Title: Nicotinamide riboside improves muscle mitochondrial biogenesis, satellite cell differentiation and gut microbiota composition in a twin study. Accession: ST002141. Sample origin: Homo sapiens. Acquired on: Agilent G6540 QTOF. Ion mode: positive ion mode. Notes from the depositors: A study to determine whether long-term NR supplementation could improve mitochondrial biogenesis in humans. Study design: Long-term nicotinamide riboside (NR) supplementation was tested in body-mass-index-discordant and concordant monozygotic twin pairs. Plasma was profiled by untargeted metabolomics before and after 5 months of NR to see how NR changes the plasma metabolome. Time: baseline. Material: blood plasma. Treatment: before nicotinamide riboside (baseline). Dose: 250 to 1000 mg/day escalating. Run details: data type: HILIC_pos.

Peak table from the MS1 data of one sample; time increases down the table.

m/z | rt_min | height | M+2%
266.223 | 2.10 | 6.5e2 | -
364.306 | 2.10 | 6.1e2 | -
354.203 | 2.10 | 5.9e2 | -
153.138 | 2.10 | 5.5e2 | -
710.206 | 2.10 | 5.1e2 | -
979.575 | 2.10 | 4.9e2 | -
84.044 | 2.10 | 4.9e2 | -
155.117 | 2.10 | 4.3e2 | -
378.177 | 2.11 | 1.5e3 | -
386.194 | 2.11 | 4.2e2 | -
354.338 | 2.11 | 4.0e2 | -
496.420 | 2.12 | 2.1e3 | -
126.066 | 2.12 | 1.6e3 | -
226.178 | 2.12 | 7.9e2 | -
140.069 | 2.12 | 3.9e2 | -
746.562 | 2.12 | 3.9e2 | -
212.144 | 2.13 | 1.3e3 | -
365.345 | 2.13 | 5.2e2 | -
283.178 | 2.13 | 4.1e2 | -
174.124 | 2.14 | 8.0e2 | -
224.128 | 2.14 | 7.5e2 | -
148.042 | 2.14 | 6.2e2 | -
312.326 | 2.15 | 1.1e3 | -
300.155 | 2.15 | 7.0e2 | -
358.091 | 2.15 | 5.5e2 | -
59.060 | 2.15 | 4.8e2 | -
538.230 | 2.15 | 4.5e2 | -
298.115 | 2.16 | 1.8e3 | -
977.560 | 2.16 | 1.3e3 | -
516.249 | 2.16 | 1.0e3 | -
314.180 | 2.16 | 9.3e2 | -
468.306 | 2.16 | 8.2e2 | -
289.126 | 2.16 | 7.0e2 | -
351.328 | 2.16 | 6.1e2 | -
924.016 | 2.16 | 5.9e2 | -
708.498 | 2.16 | 4.3e2 | -
340.351 | 2.16 | 4.2e2 | -
199.181 | 2.16 | 3.8e2 | -
322.285 | 2.17 | 6.4e2 | -
277.199 | 2.17 | 5.7e2 | -
509.297 | 2.17 | 4.2e2 | -
344.229 | 2.17 | 4.2e2 | -
697.338 | 2.18 | 1.2e3 | -
336.313 | 2.18 | 1.1e3 | -
357.686 | 2.18 | 8.5e2 | -
359.124 | 2.18 | 7.1e2 | -
144.102 | 2.18 | 5.9e2 | -
309.297 | 2.18 | 4.8e2 | -
214.181 | 2.18 | 4.7e2 | -
171.148 | 2.18 | 4.3e2 | -
280.237 | 2.18 | 3.8e2 | -
245.186 | 2.19 | 2.4e3 | -
931.578 | 2.19 | 1.4e3 | -
953.562 | 2.19 | 7.0e2 | -
131.162 | 2.19 | 4.7e2 | -
227.170 | 2.20 | 1.0e3 | -
929.565 | 2.20 | 5.1e2 | -
222.112 | 2.20 | 5.1e2 | -
347.314 | 2.20 | 4.4e2 | -
386.123 | 2.20 | 4.0e2 | -
907.577 | 2.21 | 9.1e2 | -
117.102 | 2.21 | 7.9e2 | -
157.171 | 2.21 | 6.1e2 | -
290.285 | 2.21 | 4.5e2 | -
247.141 | 2.21 | 4.1e2 | -
543.181 | 2.21 | 3.9e2 | -
498.258 | 2.22 | 1.3e3 | -
492.248 | 2.22 | 1.0e3 | -
199.127 | 2.23 | 8.3e2 | -
359.127 | 2.23 | 5.8e2 | -
156.112 | 2.23 | 4.3e2 | -
542.426 | 2.23 | 4.2e2 | -
159.065 | 2.25 | 6.7e2 | -
363.309 | 2.25 | 6.6e2 | -
538.538 | 2.25 | 6.6e2 | -
688.520 | 2.25 | 5.3e2 | -
150.127 | 2.25 | 4.0e2 | -
250.177 | 2.25 | 3.9e2 | -
271.092 | 2.26 | 1.7e3 | -
200.140 | 2.26 | 1.5e3 | -
334.137 | 2.26 | 4.7e2 | -
452.277 | 2.27 | 1.7e3 | -
680.339 | 2.27 | 1.1e3 | -
304.058 | 2.27 | 8.9e2 | -
658.360 | 2.27 | 7.3e2 | -
474.258 | 2.27 | 5.3e2 | -
251.154 | 2.27 | 4.2e2 | -
227.174 | 2.28 | 1.2e3 | -
239.149 | 2.28 | 8.0e2 | -
378.328 | 2.28 | 6.0e2 | -
237.231 | 2.28 | 4.8e2 | -
501.282 | 2.28 | 4.6e2 | -
208.135 | 2.28 | 4.6e2 | -
480.312 | 2.28 | 4.3e2 | -
385.351 | 2.28 | 4.0e2 | -
410.347 | 2.28 | 3.9e2 | -
143.118 | 2.29 | 9.0e2 | -
296.150 | 2.29 | 8.8e2 | -
333.300 | 2.29 | 8.1e2 | -
90.091 | 2.29 | 7.7e2 | -
119.089 | 2.29 | 6.5e2 | -
243.207 | 2.29 | 6.0e2 | -
229.196 | 2.29 | 4.2e2 | -
129.138 | 2.30 | 6.3e2 | -
89.060 | 2.30 | 4.5e2 | -
109.076 | 2.32 | 6.1e2 | -
203.066 | 2.32 | 5.9e2 | -
226.176 | 2.32 | 5.4e2 | -
454.374 | 2.32 | 4.7e2 | -
783.572 | 2.32 | 4.0e2 | -
139.123 | 2.33 | 1.4e3 | -
168.124 | 2.33 | 7.3e2 | -
242.224 | 2.33 | 5.5e2 | -
247.145 | 2.33 | 4.6e2 | -
211.142 | 2.33 | 4.3e2 | -
202.180 | 2.33 | 4.0e2 | -
380.337 | 2.34 | 2.2e3 | -
229.199 | 2.34 | 6.9e2 | -
391.343 | 2.34 | 6.5e2 | -
312.154 | 2.34 | 5.0e2 | -
213.196 | 2.34 | 4.9e2 | -
280.238 | 2.34 | 4.3e2 | -
107.070 | 2.34 | 4.1e2 | -
199.130 | 2.35 | 7.8e2 | -
115.087 | 2.35 | 6.5e2 | -
601.470 | 2.35 | 6.3e2 | -
139.050 | 2.35 | 4.7e2 | -
223.217 | 2.35 | 4.2e2 | -
498.401 | 2.35 | 4.0e2 | -
484.304 | 2.36 | 7.8e2 | -
759.568 | 2.36 | 5.3e2 | -
252.207 | 2.36 | 4.4e2 | -
440.384 | 2.36 | 4.2e2 | -
378.322 | 2.37 | 6.5e2 | -
430.294 | 2.37 | 5.2e2 | -
158.964 | 2.37 | 4.5e2 | -
521.273 | 2.38 | 7.2e2 | -
272.232 | 2.38 | 6.0e2 | -
309.298 | 2.38 | 4.8e2 | -
262.252 | 2.39 | 7.3e2 | -
134.117 | 2.39 | 4.9e2 | -
155.081 | 2.41 | 1.2e3 | -
242.222 | 2.41 | 7.8e2 | -
156.105 | 2.41 | 6.2e2 | -
365.344 | 2.41 | 4.6e2 | -
347.316 | 2.41 | 4.5e2 | -
675.674 | 2.42 | 6.1e2 | -
388.261 | 2.43 | 5.7e2 | -
131.162 | 2.43 | 4.4e2 | -
629.502 | 2.43 | 4.2e2 | -
213.141 | 2.44 | 4.9e2 | -
364.142 | 2.44 | 4.8e2 | -
386.122 | 2.44 | 4.4e2 | -
354.336 | 2.44 | 3.8e2 | -
372.272 | 2.44 | 3.8e2 | -
523.287 | 2.45 | 6.9e2 | -
287.103 | 2.45 | 4.8e2 | -
300.203 | 2.46 | 6.8e2 | -
520.337 | 2.46 | 6.2e2 | -
210.160 | 2.46 | 5.0e2 | -
244.192 | 2.47 | 1.2e3 | -
326.145 | 2.47 | 1.1e3 | -
146.118 | 2.47 | 7.1e2 | -
234.222 | 2.47 | 5.5e2 | -
672.525 | 2.47 | 5.3e2 | -
616.485 | 2.47 | 4.5e2 | -
168.124 | 2.49 | 8.0e2 | -
609.363 | 2.49 | 7.9e2 | -
158.068 | 2.49 | 5.9e2 | -
195.149 | 2.49 | 5.5e2 | -
428.338 | 2.50 | 1.1e3 | -
157.169 | 2.50 | 4.0e2 | -
385.351 | 2.50 | 3.9e2 | -
158.117 | 2.51 | 1.7e3 | -
203.064 | 2.51 | 6.5e2 | -
363.312 | 2.52 | 8.0e2 | -
488.295 | 2.52 | 7.0e2 | -
448.307 | 2.52 | 4.3e2 | -
665.463 | 2.53 | 4.1e2 | -
171.149 | 2.54 | 6.5e2 | -
466.319 | 2.54 | 5.4e2 | -
422.351 | 2.54 | 3.9e2 | -
378.326 | 2.55 | 6.4e2 | -
257.224 | 2.55 | 5.3e2 | -
320.151 | 2.55 | 4.6e2 | -
272.233 | 2.55 | 4.4e2 | -
162.128 | 2.55 | 3.9e2 | -
260.150 | 2.56 | 2.1e3 | -
227.175 | 2.56 | 8.5e2 | -
133.076 | 2.56 | 7.0e2 | -
300.203 | 2.56 | 5.4e2 | -
174.125 | 2.56 | 5.3e2 | -
122.081 | 2.57 | 9.8e2 | -
301.152 | 2.57 | 6.0e2 | -
150.127 | 2.57 | 5.9e2 | -
114.127 | 2.58 | 7.7e2 | -
224.177 | 2.58 | 5.8e2 | -
382.382 | 2.58 | 5.4e2 | -
120.102 | 2.58 | 5.4e2 | -
454.373 | 2.58 | 4.8e2 | -
